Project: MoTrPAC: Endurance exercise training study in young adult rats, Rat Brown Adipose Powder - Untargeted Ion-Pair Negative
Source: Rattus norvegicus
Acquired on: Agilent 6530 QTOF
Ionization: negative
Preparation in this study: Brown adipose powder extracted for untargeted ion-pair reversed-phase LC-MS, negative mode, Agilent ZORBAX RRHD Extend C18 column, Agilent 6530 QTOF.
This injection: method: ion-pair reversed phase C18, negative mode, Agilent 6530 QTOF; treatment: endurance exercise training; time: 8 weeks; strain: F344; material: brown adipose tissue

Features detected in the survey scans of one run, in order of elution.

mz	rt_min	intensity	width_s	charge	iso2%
1085.677	16.00	2.4e3	6	1	-
143.992	16.02	5.2e3	13	-	-
878.628	16.02	4.6e3	5	1	-
752.332	16.02	4.5e3	13	1	-
611.526	16.02	4.3e3	5	-	-
578.365	16.02	3.5e3	6	-	-
560.335	16.02	2.8e3	15	-	-
293.248	16.03	2.9e3	5	-	-
523.328	16.03	2.3e3	6	-	-
506.325	16.07	1.1e4	6	1	-
1056.819	16.07	7.9e3	5	1	25
945.576	16.07	4.5e3	5	1	31
589.389	16.07	3.7e3	64	-	-
942.604	16.07	3.1e3	5	1	-
630.386	16.07	2.8e3	7	-	-
398.176	16.07	2.3e3	5	-	-
422.214	16.08	1.3e4	8	1	-
419.241	16.08	1.2e4	8	1	-
811.676	16.08	6.8e3	5	1	16
618.432	16.08	6.6e3	6	1	-
425.188	16.08	5.3e3	7	1	-
948.553	16.08	2.8e3	6	1	-
437.144	16.10	8.5e3	7	1	40
549.343	16.10	4.7e3	5	1	-
504.217	16.10	3.1e3	7	-	-
611.368	16.12	1.2e4	7	1	13
608.393	16.12	7.0e3	7	1	-
537.489	16.15	1.2e4	5	1	11
1180.194	16.15	1.1e4	15	1	-
559.471	16.15	9.1e3	4	1	-
1096.220	16.17	5.6e3	16	1	-
854.627	16.18	9.2e3	6	1	23
889.589	16.18	5.6e3	6	1	17
732.454	16.18	2.3e3	10	1	-
463.160	16.20	1.2e4	8	1	38
670.463	16.20	1.2e4	6	1	12
451.204	16.20	7.5e3	8	1	-
886.614	16.20	6.5e3	5	1	18
685.519	16.20	5.3e3	4	1	-
717.506	16.20	5.2e3	4	1	-
939.740	16.20	4.6e3	4	1	24
613.523	16.20	4.1e3	5	1	-
530.232	16.20	3.7e3	8	-	-
752.468	16.20	3.4e3	5	1	-
669.456	16.20	3.0e3	8	-	-
424.192	16.20	2.7e3	5	-	-
720.478	16.20	2.5e3	5	1	-
889.724	16.22	8.7e3	6	1	20
533.206	16.22	3.8e3	7	-	-
527.258	16.22	2.8e3	6	-	-
651.447	16.22	2.7e3	7	1	-
611.544	16.23	6.2e3	8	1	-
949.879	16.23	2.4e3	8	1	34
771.481	16.25	3.2e3	9	1	-
818.627	16.25	2.7e3	5	1	-
460.185	16.25	2.5e3	9	-	-
768.503	16.25	2.3e3	5	-	-
477.301	16.25	2.3e3	6	-	-
130.945	16.27	4.7e3	61	-	-
854.299	16.27	2.9e3	8	-	-
889.202	16.28	3.7e3	6	1	-
974.180	16.28	3.4e3	6	1	-
1059.156	16.28	3.1e3	6	1	-
549.293	16.30	1.2e4	6	1	-
578.350	16.30	8.5e3	6	1	-
634.270	16.30	8.0e3	6	1	-
719.247	16.30	6.2e3	7	1	-
804.225	16.30	5.4e3	6	1	-
1144.133	16.30	2.7e3	6	1	-
494.297	16.32	5.2e3	6	-	-
313.169	16.32	2.9e3	92	-	-
459.326	16.32	2.3e3	4	-	-
373.296	16.33	5.3e3	5	-	-
418.300	16.33	4.1e3	5	-	-
351.251	16.33	3.7e3	6	-	-
569.357	16.35	5.6e3	7	-	-
354.227	16.35	3.6e3	5	-	-
566.380	16.35	2.6e3	8	1	-
337.236	16.35	2.5e3	16	-	-
231.944	16.38	6.3e3	60	-	-
492.320	16.40	4.0e3	12	-	-
708.327	16.40	3.6e3	6	1	-
391.291	16.40	3.0e3	6	-	-
445.368	16.42	1.1e4	5	1	-
389.309	16.42	1.0e4	47	1	-
604.365	16.42	5.5e3	5	1	-
444.316	16.42	4.7e3	5	1	-
769.322	16.42	2.8e3	11	1	-
596.393	16.43	1.1e4	7	1	-
684.346	16.43	4.8e3	7	1	-
854.301	16.43	4.3e3	7	1	-
443.247	16.43	3.0e3	6	1	32
637.519	16.43	3.0e3	4	-	-
1024.255	16.43	2.6e3	9	-	-
1109.231	16.43	2.6e3	7	1	-
615.535	16.43	2.4e3	5	-	-
386.327	16.45	5.6e3	5	1	-
939.277	16.45	3.8e3	6	1	-
868.064	16.45	3.2e3	56	-	-
489.178	16.45	2.6e3	7	-	-
399.322	16.45	2.5e3	23	-	-
474.246	16.45	2.4e3	7	-	-
1166.696	16.47	9.5e3	52	-	-
467.287	16.47	3.4e3	7	1	-
62.988	16.48	2.3e3	41	-	-
861.502	16.50	1.1e4	6	1	20
357.280	16.50	9.0e3	8	1	-
580.340	16.50	5.9e3	5	1	-
280.159	16.50	5.4e3	146	-	-
852.544	16.50	5.2e3	13	-	-
417.323	16.52	2.7e3	4	-	-
354.226	16.53	7.3e3	5	-	-
351.251	16.53	7.1e3	6	-	-
1122.995	16.53	3.3e3	54	1	-
651.079	16.53	3.1e3	53	-	-
704.496	16.53	2.4e3	12	1	-
401.899	16.55	1.3e4	59	-	-
1081.719	16.55	1.1e4	54	1	11
328.198	16.55	5.3e3	127	-	-
410.162	16.55	3.8e3	40	-	-
580.117	16.55	2.6e3	26	-	-
821.034	16.55	2.4e3	51	-	-
980.434	16.57	7.7e3	6	1	29
445.369	16.57	4.4e3	6	1	-
316.921	16.58	6.5e3	54	-	-
848.557	16.58	4.3e3	12	-	-
772.513	16.58	3.9e3	15	-	-
493.327	16.58	3.6e3	8	-	-
568.397	16.58	3.3e3	7	1	-
716.460	16.58	2.4e3	10	-	-
851.540	16.60	1.0e4	14	-	-
748.486	16.60	3.4e3	10	1	-
566.102	16.60	3.1e3	60	-	-
494.328	16.60	2.9e3	10	-	-
936.519	16.60	2.7e3	24	1	-
571.372	16.62	5.7e3	9	1	-
459.333	16.62	4.1e3	8	-	-
877.557	16.62	3.7e3	31	-	-
1038.018	16.63	3.5e3	34	-	-
1006.453	16.63	2.8e3	7	1	-
572.313	16.65	4.3e3	8	-	-
380.243	16.65	2.3e3	6	-	-
481.302	16.67	2.5e3	5	1	-
407.295	16.68	2.6e3	4	-	-
750.542	16.73	5.5e3	36	-	-
396.147	16.73	4.9e3	61	-	-
544.281	16.75	5.9e3	41	-	-
730.513	16.75	2.5e3	21	-	-
141.017	16.77	4.6e3	31	-	-
561.360	16.77	2.6e3	41	-	-
415.324	16.78	3.0e3	6	-	-
545.283	16.80	2.5e3	33	-	-
1061.223	16.82	4.5e3	6	1	-
721.315	16.83	9.6e3	6	1	-
806.292	16.83	8.7e3	6	1	12
891.268	16.83	6.5e3	6	1	-
976.246	16.83	5.4e3	6	1	-
1146.201	16.83	3.2e3	6	1	-
736.524	16.83	3.1e3	33	-	-
580.382	16.85	9.9e3	9	1	-
365.267	16.85	5.4e3	6	-	-
602.364	16.85	4.6e3	10	1	-
368.242	16.85	4.6e3	6	-	-
311.296	16.85	4.1e3	10	1	-
633.361	16.85	3.3e3	6	-	-
772.318	16.85	2.8e3	8	1	-
820.554	16.87	3.6e3	29	-	-
821.564	16.90	3.8e3	37	-	-
751.545	16.90	2.9e3	35	-	-
577.375	16.92	9.0e3	7	1	14
610.409	16.92	5.4e3	9	1	-
606.397	16.92	5.2e3	7	1	-
484.277	16.92	4.1e3	11	1	-
628.379	16.92	2.5e3	9	-	-
613.384	16.93	1.2e4	7	-	-
849.534	16.93	1.1e4	38	1	-
662.353	16.93	3.6e3	8	1	-
847.521	16.95	1.2e4	32	-	-
651.594	16.95	6.0e3	24	1	-
729.595	16.95	2.7e3	8	-	-
313.170	16.95	2.6e3	15	-	-
788.553	16.95	2.5e3	29	-	-
495.139	16.95	2.3e3	55	-	-
804.639	16.97	1.3e4	26	1	-
822.611	16.97	7.7e3	28	-	-
819.553	16.97	6.4e3	29	-	-
766.562	16.97	5.3e3	36	-	-
741.647	16.97	4.7e3	27	1	39
481.124	16.97	3.7e3	56	-	-
413.328	16.97	3.5e3	20	1	-
843.559	16.97	3.0e3	20	-	-
888.580	16.97	2.7e3	18	-	-
867.595	16.97	2.6e3	23	-	-
747.567	16.97	2.5e3	35	-	-
889.590	16.97	2.5e3	21	-	-
880.634	16.98	8.0e3	21	-	-
933.502	16.98	4.0e3	28	-	-
935.516	16.98	3.3e3	35	-	-
859.548	17.00	3.9e3	12	1	-
639.399	17.00	2.3e3	6	-	-
